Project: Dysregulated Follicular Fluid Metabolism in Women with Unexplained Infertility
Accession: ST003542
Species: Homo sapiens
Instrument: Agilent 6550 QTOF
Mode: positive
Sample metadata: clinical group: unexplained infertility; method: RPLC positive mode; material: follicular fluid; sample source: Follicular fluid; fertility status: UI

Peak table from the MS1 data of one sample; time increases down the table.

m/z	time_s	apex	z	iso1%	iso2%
638.3785	770	4.7e3	1	41	35
538.3290	770	4.5e3	-	-	-
755.4461	770	3.0e3	1	44	-
752.5489	770	2.9e3	-	-	-
478.3091	770	2.7e3	-	-	-
746.4239	770	2.5e3	1	48	-
678.4112	770	2.4e3	-	-	-
750.5318	770	2.1e3	-	-	-
934.5241	770	2.0e3	-	-	-
429.3662	770	1.9e3	-	-	-
484.4649	770	1.9e3	-	-	-
620.3556	770	1.8e3	-	-	-
452.2578	770	1.6e3	-	-	-
932.6077	770	1.5e3	-	-	-
664.3956	770	1.2e3	-	-	-
666.3659	774	3.1e3	1	41	-
446.2649	774	3.1e3	-	-	-
432.2359	774	2.8e3	-	-	-
438.2777	774	2.1e3	-	-	-
606.3105	774	2.1e3	-	-	-
624.3660	774	2.0e3	-	-	-
878.5139	774	1.8e3	-	-	-
942.5455	774	1.7e3	-	-	-
905.5784	774	1.6e3	-	-	-
898.6419	774	1.6e3	-	-	-
868.5974	774	1.5e3	-	-	-
946.5322	774	1.5e3	-	-	-
835.4791	774	1.5e3	-	-	-
947.5499	774	1.4e3	-	-	-
528.3995	774	1.3e3	-	-	-
456.3425	774	1.3e3	-	-	-
754.5684	774	1.2e3	-	-	-
682.3537	777	1.1e4	1	39	-
450.2781	777	9.9e3	-	-	-
895.6256	777	6.8e3	1	56	-
541.5307	777	4.2e3	-	-	-
370.0800	777	3.8e3	-	-	-
734.4204	777	3.8e3	-	-	-
954.5474	777	3.6e3	1	65	-
646.3710	777	3.3e3	1	37	-
655.3944	777	2.8e3	-	-	-
881.6104	777	2.0e3	1	64	-
858.5031	777	1.8e3	-	-	-
778.4643	777	1.8e3	-	-	-
435.3584	777	1.7e3	-	-	-
474.2822	777	1.6e3	-	-	-
732.4076	777	1.5e3	-	-	-
327.1523	777	1.4e3	-	-	-
958.5587	777	1.4e3	-	-	-
370.2882	777	1.3e3	-	-	-
932.5129	777	1.2e3	-	-	-
550.3296	782	1.5e4	1	35	14
256.2953	782	4.6e3	-	-	-
634.3697	782	4.2e3	1	45	74
530.3398	782	4.0e3	-	-	-
894.6143	782	2.9e3	-	-	-
512.4075	782	2.6e3	-	-	-
953.5755	782	2.2e3	-	-	-
578.3599	782	2.0e3	-	-	-
532.3048	782	1.8e3	-	-	-
852.4899	782	1.7e3	-	-	-
936.5222	782	1.7e3	-	-	-
464.2912	782	1.6e3	-	-	-
540.3284	782	1.3e3	-	-	-
720.4116	782	1.3e3	-	-	-
385.0794	787	1.5e4	-	-	-
638.3345	787	5.7e3	1	40	-
534.3184	787	3.3e3	1	34	99
834.4765	787	3.2e3	-	-	-
592.4530	787	2.3e3	-	-	-
153.0749	787	2.1e3	-	-	-
422.0912	787	2.1e3	-	-	-
637.2961	787	1.9e3	-	-	-
577.4621	787	1.8e3	-	-	-
952.5460	787	1.6e3	-	-	-
656.3895	787	1.3e3	-	-	-
712.6343	787	1.2e3	-	-	-
300.2851	787	1.1e3	-	-	-
400.0711	790	1.4e4	-	-	-
651.3839	790	4.7e3	-	-	-
451.2812	790	3.0e3	-	-	-
867.5952	790	2.5e3	-	-	-
337.1134	790	2.1e3	-	-	-
552.3090	790	1.8e3	-	-	-
664.3490	790	1.7e3	-	-	-
662.4018	790	1.4e3	-	-	-
774.5348	790	1.4e3	-	-	-
141.0673	790	1.3e3	-	-	-
436.2644	793	2.4e3	-	-	-
288.2846	793	2.3e3	-	-	-
735.4256	793	1.7e3	-	-	-
856.4904	793	1.5e3	-	-	-
562.3511	801	1.6e3	-	-	-
764.5441	801	1.5e3	-	-	-
497.4156	801	1.2e3	-	-	-
742.6342	801	1.2e3	-	-	-
138.0523	806	1.4e4	1	11	-
122.0580	806	1.8e3	-	-	-
406.0580	806	1.4e3	-	-	-
386.0761	809	4.2e3	-	-	-
822.4540	809	2.7e3	1	49	-
294.1558	809	1.9e3	-	-	-
413.2611	809	1.2e3	-	-	-
328.2212	814	2.6e3	-	-	-
179.0675	814	1.9e3	-	-	-
753.5716	814	1.9e3	-	-	-
202.0338	814	1.8e3	-	-	-
773.5760	814	1.1e3	-	-	-
462.2927	818	1.8e3	-	-	-
926.5082	818	1.8e3	-	-	-
648.3850	821	2.9e3	-	-	-
414.0861	821	1.6e3	-	-	-
567.3208	821	1.6e3	-	-	-
426.3509	821	1.2e3	-	-	-
401.0740	825	2.9e3	-	-	-
774.6336	825	1.7e3	-	-	-
928.5287	825	1.5e3	-	-	-
709.5046	833	7.9e3	-	-	-
842.5069	838	2.1e3	-	-	-
527.4258	838	1.1e3	-	-	-
839.4988	841	2.7e3	-	-	-
265.1860	841	1.7e3	-	-	-
774.5836	845	1.7e3	-	-	-
914.5216	845	1.2e3	-	-	-
317.2399	845	1.1e3	-	-	-
817.5781	850	1.1e3	-	-	-
857.5737	853	1.7e3	-	-	-
796.5145	853	1.2e3	-	-	-
860.5080	853	1.2e3	-	-	-
928.5247	857	1.7e3	-	-	-
362.2266	857	9.5e2	-	-	-
790.5636	862	3.9e3	-	-	-
892.5335	862	1.7e3	-	-	-
888.5102	862	1.5e3	-	-	-
554.4532	865	2.2e3	-	-	-
816.5767	865	1.9e3	-	-	-
179.1398	865	1.4e3	-	-	-
396.2532	865	1.1e3	-	-	-
805.5441	869	6.8e3	-	-	-
868.5322	869	2.2e3	-	-	-
887.5041	869	1.3e3	-	-	-
568.4641	869	1.2e3	-	-	-
862.5008	874	3.7e3	-	-	-
924.4979	874	2.2e3	-	-	-
723.5258	874	1.6e3	-	-	-
186.0618	874	1.4e3	-	-	-
111.0785	874	1.4e3	-	-	-
922.4728	874	1.4e3	-	-	-
627.5252	874	1.3e3	-	-	-
931.5107	874	1.3e3	-	-	-
424.3562	874	1.2e3	-	-	-
828.5400	878	6.8e3	-	-	-
840.5051	878	3.7e3	-	-	-
304.2947	878	3.0e3	-	-	-
510.4280	878	2.7e3	-	-	-
598.4799	878	1.7e3	-	-	-
338.2184	878	1.6e3	-	-	-
102.1259	881	1.2e4	-	-	-
866.5265	881	3.8e3	-	-	-
328.2262	881	3.5e3	-	-	-
468.3823	881	1.9e3	-	-	-
901.4978	881	1.5e3	-	-	-
846.6227	881	1.3e3	-	-	-
370.2885	881	1.3e3	-	-	-
328.2226	886	3.6e3	-	-	-
863.5050	886	2.0e3	-	-	-
352.2272	886	1.9e3	-	-	-
902.6866	886	1.3e3	-	-	-
876.4819	886	1.1e3	-	-	-
716.5393	886	1.0e3	-	-	-
864.5082	889	3.1e3	-	-	-
890.5272	889	2.4e3	1	61	-
909.5314	889	1.6e3	-	-	-
209.1190	889	1.3e3	-	-	-
468.3018	889	1.3e3	-	-	-
541.4407	889	1.2e3	-	-	-
922.4788	889	1.2e3	-	-	-
467.4056	889	1.1e3	-	-	-
869.5325	889	1.1e3	-	-	-
678.4705	889	1.0e3	-	-	-
721.5817	889	1.0e3	-	-	-
838.4953	893	5.5e3	-	-	-
856.5701	893	3.3e3	-	-	-
867.5304	893	2.2e3	-	-	-
932.5111	893	1.2e3	-	-	-
237.1446	893	1.2e3	-	-	-
422.3772	898	3.7e3	-	-	-
607.2554	898	2.5e3	-	-	-
841.5066	898	2.1e3	-	-	-
886.5039	898	1.9e3	-	-	-
791.6136	898	1.4e3	-	-	-
884.5085	898	1.1e3	-	-	-
804.5406	902	1.3e4	-	-	-
466.4026	902	3.8e3	-	-	-
435.2723	902	2.6e3	-	-	-
326.2174	902	1.8e3	-	-	-
791.5656	906	2.2e3	-	-	-
297.2114	908	7.5e3	-	-	-
902.5064	908	1.6e3	-	-	-
274.2120	908	1.4e3	-	-	-
